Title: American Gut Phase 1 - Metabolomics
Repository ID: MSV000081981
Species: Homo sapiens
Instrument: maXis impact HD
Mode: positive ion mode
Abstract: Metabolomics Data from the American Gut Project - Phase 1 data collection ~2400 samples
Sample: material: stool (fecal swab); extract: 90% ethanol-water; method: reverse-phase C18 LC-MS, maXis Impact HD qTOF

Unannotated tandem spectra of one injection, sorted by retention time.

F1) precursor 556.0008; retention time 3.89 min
89.0589:100 215.1285:96 133.0849:84 177.1124:64 144.0797:31 221.1396:29 166.0904:22 232.1349:19 210.1145:17 155.0991:17 87.0445:16 188.1041:15 199.1209:15 117.0899:14 124.0800:13 523.3059:11 236.1413:11 283.1666:10

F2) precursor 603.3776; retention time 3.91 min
215.1284:100 585.3453:27 603.3796:19 259.1531:18 567.3397:17 303.1801:15 216.1316:10 133.0864:9 177.1138:8 89.0597:8 586.3488:7 197.1179:7 347.2076:5 241.1431:4 304.1854:4 523.3156:3 601.3519:3 189.1161:3

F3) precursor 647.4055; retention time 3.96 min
215.1284:100 647.4033:37 629.3797:19 303.1821:17 133.0867:16 259.1535:15 216.1306:14 89.0600:14 347.2196:10 611.3629:10 612.3745:8 197.1181:7 630.3849:7 391.2361:6 117.0935:6 177.1106:5 241.1371:4 631.3871:4

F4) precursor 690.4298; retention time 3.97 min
690.4288:100 215.1267:60 259.1552:16 89.0584:11 655.3808:10 303.1777:10 216.1298:9 674.4083:9 133.0855:9 656.4037:6 673.3951:6 177.1110:4 197.1192:4 573.3658:3 479.2837:3 688.8985:3 304.1826:3 149.1280:3

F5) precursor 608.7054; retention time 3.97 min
133.0847:100 177.1133:79 89.0584:78 124.0805:36 243.1549:24 221.1411:23 102.0691:22 199.1313:20 131.0706:17 168.1081:16 265.1646:15 324.1873:14 155.1019:12 305.1534:11 190.1243:11 304.1756:10 115.0701:10 129.0674:10

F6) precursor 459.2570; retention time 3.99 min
459.2557:100 124.0806:10 89.0585:8 221.1408:7 155.0985:6 230.9472:6 457.2505:6 113.0589:5 457.2232:5 243.1536:5 250.8469:5 297.1688:5 168.1088:5 241.7764:5 429.0523:5 255.1018:5 134.0711:4 157.0741:4

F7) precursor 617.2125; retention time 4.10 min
617.2133:100 540.0084:52 489.1665:37 351.9619:33 247.9322:31 245.9351:31 331.9510:28 455.9858:24 558.0187:24 251.0818:24 287.9536:23 243.9392:23 393.9704:23 246.9198:21 413.9762:20 291.0750:19 267.9435:16 289.9450:16

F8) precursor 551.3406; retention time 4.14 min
199.1321:100 548.3068:21 133.0851:12 378.7220:10 89.0587:10 549.3183:10 165.0852:9 243.1572:9 551.3384:9 155.1014:8 403.1496:8 177.1102:7 200.1357:7 87.0444:6 165.0107:6 102.0685:6 225.1451:6 332.1822:6

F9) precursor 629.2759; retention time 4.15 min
629.2734:100 199.1336:67 627.2914:10 89.0617:9 87.0415:8 177.1095:7 200.1323:7 159.1204:7 279.8262:7 339.6765:7 623.1205:7 571.2132:6 144.0794:6 547.0231:6 467.1751:6 157.0791:6 210.1166:6 463.2722:6

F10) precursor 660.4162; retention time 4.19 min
660.4206:100 229.1421:71 643.3806:20 177.1079:19 256.0701:13 221.1344:13 230.1481:10 131.0794:9 657.3301:9 625.3856:9 317.1923:9 644.4033:9 625.3093:8 586.2978:8 254.1438:8 349.0443:7 457.3130:7 460.0876:7

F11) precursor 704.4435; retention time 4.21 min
229.1438:100 704.4457:55 133.0846:20 702.3449:13 230.1442:12 164.0670:11 251.0786:9 507.2868:9 687.4086:9 701.3413:9 688.4028:9 155.0141:8 175.1045:8 180.0926:8 663.0203:8 177.1097:8 177.0823:8 361.2298:8

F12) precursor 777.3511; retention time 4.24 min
777.3521:100 155.0723:2 434.2082:2 454.8706:1 381.2527:1 199.1325:1 414.0894:1 261.1721:1 153.1282:1 677.8778:1 289.9474:1 149.1301:1 398.2623:1 641.5131:1 215.1189:1 386.2578:1 412.1941:1 757.3753:1

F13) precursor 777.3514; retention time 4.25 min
777.3516:100 229.1446:2 689.3018:2 473.2047:1 434.2092:1 199.1323:1 775.4708:1 262.1451:1 133.0849:1 175.0514:1 177.1084:1 563.6317:1 155.0745:1 479.9302:1 148.1221:1 651.3083:1 775.4253:1 217.1099:1

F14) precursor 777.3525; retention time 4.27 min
777.3504:100 229.1417:4 199.1336:3 321.2416:2 694.3762:2 157.0815:2 553.0806:2 219.0721:2 392.1475:2 279.6911:2 542.2156:2 679.7729:2 270.1369:2 731.4564:2 651.3150:2 194.1047:1 303.1270:1 319.1609:1

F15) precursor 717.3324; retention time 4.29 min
717.3284:100 199.1323:20 177.1160:9 715.4114:7 541.3227:7 146.1021:7 621.4179:6 389.1844:6 190.1201:6 715.2216:6 89.0606:5 679.3634:5 243.1474:5 187.1080:5 385.1545:5 583.2687:5 709.9205:5 164.1079:4

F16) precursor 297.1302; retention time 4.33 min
297.1281:100 295.1546:53 237.1108:19 95.0848:15 235.1353:7 140.1388:6 166.0882:6 177.1889:6 232.9887:5 147.1160:5 159.1087:5 215.1272:5 237.1523:5 161.9864:5 213.1626:5 87.0425:4 250.9394:4 255.0594:4

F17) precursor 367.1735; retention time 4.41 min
367.1750:100 307.1534:20 247.1317:10 365.1898:9 308.1367:7 115.0136:6 174.9946:6 199.1660:6 132.0091:6 353.1202:6 281.0849:6 265.9662:6 257.0227:6 217.1084:6 193.1230:5 283.1732:5 154.9251:5 141.0921:5

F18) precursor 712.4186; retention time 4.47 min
712.4244:100 89.0612:17 709.3924:16 709.3115:12 183.1423:11 289.0540:11 95.0878:10 123.0726:10 146.0949:10 540.8656:10 519.3359:10 685.1484:9 171.1411:9 193.1181:9 700.4221:9 655.0378:8 276.1619:8 368.1903:8

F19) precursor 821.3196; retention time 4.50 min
821.3206:100 817.3757:13 819.4519:13 243.1647:11 369.1577:11 819.3847:10 430.1194:9 389.8133:9 167.0666:8 538.0779:8 673.3575:8 133.0854:8 582.2181:8 328.0212:7 157.0977:7 637.3433:7 159.1046:7 190.0205:7

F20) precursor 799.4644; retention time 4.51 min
799.4722:100 795.5068:23 563.3400:16 517.2747:13 429.1146:11 143.1081:10 589.1870:10 541.3002:10 781.4518:10 791.2570:10 796.3637:9 144.1131:9 433.1937:9 598.1317:9 699.3069:9 523.2133:8 89.0575:8 383.7013:8

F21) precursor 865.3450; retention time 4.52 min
865.3452:100 193.0481:13 385.0851:13 219.0658:10 534.1832:10 861.4225:10 713.3931:9 765.4872:9 545.2153:9 611.2453:9 863.8289:9 133.0855:9 729.4954:9 103.0369:8 518.1741:8 714.8500:8 505.0917:8 383.2809:8

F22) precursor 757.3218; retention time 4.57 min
757.3247:100 144.0736:10 754.2967:8 439.7445:8 662.1024:8 313.8518:8 568.7665:7 755.2933:6 415.7015:6 367.2038:6 87.0435:6 611.2654:6 618.3430:6 755.3709:6 131.0679:6 267.1118:6 609.8476:6 620.4222:6

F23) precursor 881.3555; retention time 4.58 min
881.3523:100 877.3938:9 155.0712:7 753.2992:6 674.7255:5 879.4081:5 252.8951:5 738.6158:5 740.2350:5 823.4843:4 381.1930:4 123.1170:4 878.9845:4 171.1372:4 180.1046:4 452.9230:4 473.1980:4 759.2037:4

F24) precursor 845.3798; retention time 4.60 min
845.3795:100 385.1481:4 103.0385:4 783.4047:4 717.3265:4 471.7713:4 76.9963:4 595.0455:3 414.1555:3 253.1415:3 761.5007:3 842.4074:3 496.7788:3 134.1046:3 242.1927:3 173.0708:2 762.9388:2 172.1394:2

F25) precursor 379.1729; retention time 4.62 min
379.1748:100 121.1019:65 301.1637:36 177.1286:29 237.1464:24 319.1523:22 79.0525:15 259.1290:12 321.1671:12 320.1588:11 238.1514:8 93.0691:7 241.1378:6 135.1149:6 178.1302:5 181.1197:5 302.1634:5 122.1038:4

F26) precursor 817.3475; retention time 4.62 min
817.3472:100 813.3979:2 155.0717:1 390.1826:1 434.2073:1 433.2029:1 815.3198:1 601.2464:1 455.1986:1 815.3638:1 778.3692:1 173.0802:1 217.1089:1 584.6519:1 813.3049:1 815.4158:1 690.3152:1 689.2955:1

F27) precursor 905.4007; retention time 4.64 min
905.4009:100 433.2030:2 173.0863:1 473.2016:1 111.0414:1 217.1133:1 902.4481:1 777.3462:1 434.2106:1 650.3041:1 671.2819:1 759.3237:1 543.2398:1 156.0730:1 815.7413:1 870.2969:1 901.3679:1 592.9836:1

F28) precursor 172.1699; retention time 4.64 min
172.1723:100 130.0566:13 129.9330:5 83.0844:5 150.0161:5 131.0494:4 145.0913:4 84.9612:4 120.0211:3

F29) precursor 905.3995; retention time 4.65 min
905.3999:100 902.4614:1 173.0798:1 434.2060:1 689.3023:1 217.1100:1 671.2826:1 901.4380:1 778.3527:1 649.3077:1 155.0683:1

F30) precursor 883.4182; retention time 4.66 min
433.2061:100 155.0706:61 217.1076:57 649.3100:53 173.0792:49 865.4095:35 866.4103:23 650.3033:22 389.1775:17 434.2101:17 561.2466:16 777.3452:13 261.1366:12 199.0923:11 539.2711:11 605.2854:11 218.1125:10 821.3729:10
